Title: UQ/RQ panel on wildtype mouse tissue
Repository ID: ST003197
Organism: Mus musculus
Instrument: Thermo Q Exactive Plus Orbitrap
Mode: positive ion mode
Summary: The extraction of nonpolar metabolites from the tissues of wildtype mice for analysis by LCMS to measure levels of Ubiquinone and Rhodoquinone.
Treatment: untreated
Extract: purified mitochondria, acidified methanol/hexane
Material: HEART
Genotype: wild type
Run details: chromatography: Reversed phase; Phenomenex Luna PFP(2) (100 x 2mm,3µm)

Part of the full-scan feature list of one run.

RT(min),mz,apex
6.72,665.627,2.9e4
6.73,860.777,5.3e4
6.73,886.799,5.3e4
6.73,891.740,2.6e4
6.73,888.808,1.8e4
6.75,834.763,3.2e4
6.75,649.440,1.8e4
6.75,882.686,1.5e4
6.76,930.736,2.7e4
6.76,839.721,2.6e4
6.76,951.675,1.5e4
6.77,835.764,2.9e4
6.77,881.629,2.0e4
6.77,818.455,1.5e4
6.79,832.636,2.0e4
6.79,808.738,1.7e4
6.81,976.836,4.5e4
6.81,748.550,2.6e4
6.81,656.520,1.6e4
6.82,723.509,3.3e4
6.82,686.544,2.5e4
6.82,673.526,2.0e4
6.82,793.588,1.9e4
6.82,687.405,1.9e4
6.83,897.733,5.2e4
6.83,730.423,5.1e4
6.83,713.444,3.1e4
6.83,631.552,3.1e4
6.83,917.705,3.1e4
6.83,997.767,2.9e4
6.83,867.693,2.9e4
6.83,835.585,2.9e4
6.83,818.474,2.6e4
6.83,791.561,2.5e4
6.83,649.433,2.4e4
6.83,871.724,2.4e4
6.83,935.704,2.4e4
6.83,863.619,2.3e4
6.83,858.665,2.3e4
6.83,870.719,2.1e4
6.83,619.425,2.1e4
6.83,819.601,2.1e4
6.83,943.722,2.0e4
6.83,605.529,1.9e4
6.83,848.789,1.8e4
6.83,884.695,1.8e4
6.83,951.658,1.7e4
6.83,891.678,1.7e4
6.83,841.688,1.6e4
6.83,726.464,1.6e4
6.83,812.521,1.5e4
6.84,642.506,2.8e4
6.84,661.507,2.2e4
6.84,981.791,2.0e4
6.84,727.467,1.6e4
6.85,955.773,5.6e4
6.85,693.467,1.6e4
6.86,636.597,4.2e4
6.86,733.553,1.7e4
6.87,832.627,1.8e4
6.87,953.849,1.7e4
6.88,631.627,2.4e4
6.88,775.578,1.7e4
6.88,673.538,1.5e4
6.89,679.484,4.1e4
6.89,710.507,2.3e4
6.89,721.494,2.0e4
6.89,883.670,1.8e4
6.89,727.463,1.8e4
6.89,699.407,1.6e4
6.90,688.523,4.1e4
6.90,604.612,2.0e4
6.90,677.473,1.8e4
6.90,749.543,1.6e4
6.91,751.525,2.1e4
6.91,707.484,1.7e4
6.91,814.654,1.6e4
6.92,964.715,4.3e4
6.93,614.492,2.5e4
6.93,990.735,2.1e4
6.93,689.532,1.9e4
6.93,690.530,1.9e4
6.94,948.738,3.7e4
6.95,963.715,5.3e4
6.95,601.516,3.8e4
6.95,924.761,3.2e4
6.96,700.557,1.7e4
6.96,843.680,1.6e4
6.97,885.696,1.7e4
6.98,903.830,4.4e4
6.99,732.557,3.1e4
6.99,792.588,1.9e4
6.99,904.853,1.5e4
7.00,625.399,4.6e4
7.00,704.517,2.6e4
7.00,920.708,2.3e4
7.00,894.705,2.1e4
7.00,863.621,1.9e4
7.00,611.353,1.9e4
7.00,834.590,1.7e4
7.00,619.428,1.5e4
7.01,853.171,4.7e4
7.01,669.431,3.9e4
7.01,810.553,3.6e4
7.01,835.572,2.9e4
7.01,702.535,2.6e4
7.01,633.643,2.5e4
7.01,791.551,2.2e4
7.01,973.752,2.1e4
7.01,790.585,2.1e4
7.01,940.715,2.1e4
7.01,673.528,2.0e4
7.01,793.577,1.9e4
7.01,618.633,1.8e4
7.01,883.253,1.8e4
7.01,861.495,1.7e4
7.01,670.423,1.6e4
7.01,659.508,1.6e4
7.01,995.669,1.6e4
7.01,743.435,1.5e4
7.02,884.251,1.7e4
7.03,911.686,4.6e4
7.03,751.533,1.7e4
7.04,874.265,2.4e4
7.04,851.800,2.0e4
7.05,886.704,1.9e4
7.06,885.683,2.7e4
7.06,913.681,2.5e4
7.06,776.580,2.3e4
7.06,957.792,2.2e4
7.06,749.550,1.8e4
7.09,686.542,2.8e4
7.09,694.637,2.8e4
7.09,928.828,1.5e4
7.10,710.509,2.2e4
7.11,658.510,3.0e4
7.11,762.563,1.7e4
7.12,978.859,2.1e4
7.13,652.630,3.1e4
7.14,640.603,4.2e4
7.14,920.707,2.2e4
7.14,601.465,2.0e4
7.14,974.756,1.8e4
7.14,886.685,1.7e4
7.14,744.579,1.6e4
7.15,714.646,2.9e4
7.15,673.536,1.9e4
7.15,721.486,1.5e4
7.15,791.564,1.5e4
7.16,659.520,1.7e4
7.16,917.713,1.6e4
7.17,952.844,3.8e4
7.17,973.760,2.5e4
7.19,687.393,1.6e4
7.20,686.410,4.3e4
7.20,604.617,1.9e4
7.20,656.525,1.7e4
7.20,774.569,1.6e4
7.21,776.788,2.5e4
7.22,744.584,1.8e4
7.23,911.713,2.7e4
7.23,935.724,2.6e4
7.23,633.646,2.5e4
7.23,631.539,2.3e4
7.23,931.780,2.2e4
7.23,917.703,2.1e4
7.23,863.618,2.0e4
7.23,793.595,1.9e4
7.23,749.545,1.7e4
7.23,907.649,1.7e4
7.23,666.476,1.6e4
7.24,726.457,1.6e4
7.25,914.830,2.3e4
7.25,653.631,1.6e4
7.26,645.498,2.2e4
7.27,888.805,4.9e4
7.27,894.731,2.7e4
7.27,910.721,2.5e4
7.27,936.734,1.5e4
7.28,909.706,3.6e4
7.29,894.747,2.2e4
7.31,867.743,3.1e4
7.31,951.668,1.5e4
7.32,862.786,3.7e4
7.32,883.702,3.0e4
7.32,884.695,2.1e4
7.32,601.465,1.8e4
7.32,604.608,1.6e4
7.33,919.716,2.9e4
7.33,870.718,2.0e4
7.33,751.520,2.0e4
7.33,858.673,1.9e4
7.33,832.632,1.7e4
7.33,797.541,1.6e4
7.35,836.768,2.3e4
7.35,649.432,1.5e4
7.36,793.607,2.0e4
7.36,666.472,1.6e4
7.36,733.546,1.5e4
7.37,751.532,1.8e4
7.37,841.734,1.7e4
7.42,793.594,1.8e4
7.42,659.508,1.5e4
7.43,863.629,1.5e4
7.44,896.724,2.8e4
7.44,726.452,1.6e4
7.45,879.599,2.2e4
7.45,836.578,1.7e4
7.45,912.714,1.6e4
7.45,707.488,1.6e4
7.46,792.579,2.3e4
7.46,643.526,1.5e4
7.47,601.469,2.1e4
7.47,726.462,1.7e4
7.48,867.701,2.0e4
7.48,870.719,1.6e4
7.49,693.457,2.0e4
7.49,643.369,1.7e4
7.49,880.604,1.7e4
7.49,643.516,1.6e4
7.49,717.555,1.5e4
7.50,659.519,1.5e4
7.51,751.530,1.7e4
7.52,992.746,2.1e4
7.52,975.766,1.9e4
7.52,991.740,1.8e4
7.53,950.766,4.1e4
7.53,967.722,2.3e4
7.53,793.584,2.0e4
7.53,762.563,1.6e4
7.54,677.473,2.1e4
7.54,774.587,1.8e4
7.57,909.794,5.7e4
7.57,814.650,1.5e4
7.58,965.728,3.6e4
7.58,605.534,1.9e4
7.59,863.615,2.0e4
7.59,774.573,1.9e4
7.59,656.524,1.9e4
7.59,819.598,1.9e4
7.59,619.423,1.5e4
7.61,686.396,3.3e4
7.61,710.502,2.0e4
7.61,700.557,1.9e4
7.61,854.577,1.8e4
7.61,689.529,1.8e4
7.61,863.626,1.7e4
7.62,649.434,2.1e4
7.62,690.527,1.9e4
7.62,767.525,1.8e4
7.63,939.712,4.2e4
7.63,686.543,2.8e4
7.63,905.846,2.5e4
7.63,911.717,2.2e4
7.63,605.414,2.1e4
7.63,792.577,2.0e4
7.63,880.626,1.6e4
7.63,705.513,1.6e4
7.65,673.533,1.9e4
7.65,710.506,1.9e4
7.65,744.575,1.8e4
7.65,774.441,1.6e4
7.68,626.669,3.6e4
7.68,942.717,1.6e4
7.69,721.496,1.7e4
7.69,643.520,1.6e4
7.71,686.409,3.7e4
7.71,896.728,2.5e4
7.71,915.695,2.0e4
7.71,629.503,1.7e4
7.72,701.407,2.7e4
7.72,900.747,1.8e4
7.72,917.702,1.7e4
7.72,793.596,1.6e4
7.72,775.576,1.6e4
7.72,790.588,1.6e4
7.72,619.427,1.5e4
7.73,914.705,2.1e4
7.73,879.603,2.1e4
7.73,894.704,1.9e4
7.73,633.639,1.6e4
7.73,832.630,1.5e4
7.75,767.525,1.7e4
7.76,913.703,3.2e4
7.77,899.746,2.2e4
7.78,689.536,1.8e4
7.78,909.684,1.6e4
7.79,869.705,2.3e4
7.79,601.470,2.1e4
7.79,605.414,1.8e4
7.81,922.735,1.9e4
7.81,939.701,1.6e4
7.82,911.703,1.6e4
7.85,907.635,1.8e4
7.85,858.660,1.5e4
7.86,673.524,2.1e4
7.87,750.520,2.2e4
7.87,836.583,1.9e4
7.87,649.433,1.8e4
7.88,677.484,1.8e4
7.88,700.561,1.6e4
7.90,726.453,1.8e4
7.90,762.558,1.6e4
7.92,896.726,2.8e4
7.92,689.525,1.7e4
7.92,793.607,1.7e4
7.93,730.562,2.5e4
7.93,774.587,1.6e4
7.93,659.507,1.6e4
7.93,912.716,1.5e4
7.94,645.500,1.9e4
8.01,869.703,2.8e4
8.01,896.740,2.4e4
8.01,792.589,2.3e4
8.01,894.705,2.2e4
8.01,835.575,2.6e4
8.01,916.849,1.5e4
8.01,673.532,1.6e4
8.01,818.454,1.6e4
8.02,896.724,2.9e4
8.02,937.733,2.2e4
8.02,661.505,2.2e4
8.02,751.526,1.9e4
8.02,793.592,1.8e4
8.02,666.466,1.8e4
8.02,867.693,1.8e4
8.02,731.493,1.8e4
8.02,907.645,1.8e4
8.02,884.692,1.8e4
8.02,791.556,1.8e4
8.02,633.648,1.7e4
8.02,911.727,2.9e4
8.02,909.692,2.3e4
8.02,645.506,2.1e4
8.02,643.369,1.8e4
8.02,744.581,1.8e4
8.02,690.526,2.0e4
8.02,710.510,1.7e4
8.02,762.565,1.5e4
8.03,726.454,1.7e4
8.03,649.435,1.5e4
8.03,614.491,2.5e4
8.03,890.819,2.2e4
8.04,806.568,1.5e4
8.04,913.728,1.7e4
8.04,677.482,1.6e4
8.05,835.571,2.1e4
8.05,924.761,2.0e4
8.05,890.808,2.1e4
8.06,648.478,1.6e4
8.06,674.515,1.5e4
8.06,700.553,1.6e4
8.06,601.467,1.8e4
8.06,876.812,1.7e4
8.06,814.644,1.7e4
8.06,649.435,1.6e4
8.07,639.603,1.9e4
8.07,746.569,1.5e4
8.08,639.618,1.7e4
8.08,870.723,1.7e4
8.08,935.706,1.6e4
8.08,793.605,2.1e4
8.08,923.754,1.7e4
8.09,639.606,2.0e4
8.09,624.604,1.5e4
8.10,885.709,2.0e4
8.10,666.471,1.6e4
8.10,706.506,1.5e4
8.10,912.740,1.5e4
8.10,792.589,2.3e4
8.10,733.557,1.6e4
8.10,854.573,1.5e4
8.10,640.590,4.9e4
8.10,863.616,2.4e4
8.10,774.448,2.4e4
8.10,884.699,1.8e4
8.10,894.705,1.8e4
8.10,638.615,5.0e4
8.10,907.640,1.9e4
8.10,682.491,1.9e4
8.10,863.628,1.7e4
8.11,701.407,2.8e4
8.11,726.454,1.5e4
8.11,832.640,1.5e4
8.11,886.711,1.5e4
8.12,641.592,2.3e4
8.12,793.596,2.1e4
8.12,864.800,1.6e4
8.12,774.583,1.8e4
8.12,686.413,3.9e4
8.12,659.512,1.6e4
8.12,883.686,1.5e4
8.13,638.601,5.5e4
8.13,921.730,4.7e4
8.13,896.725,4.2e4
8.13,879.612,3.6e4
8.13,919.717,3.4e4
8.13,869.709,3.3e4
8.13,923.763,2.7e4
8.13,835.574,2.5e4
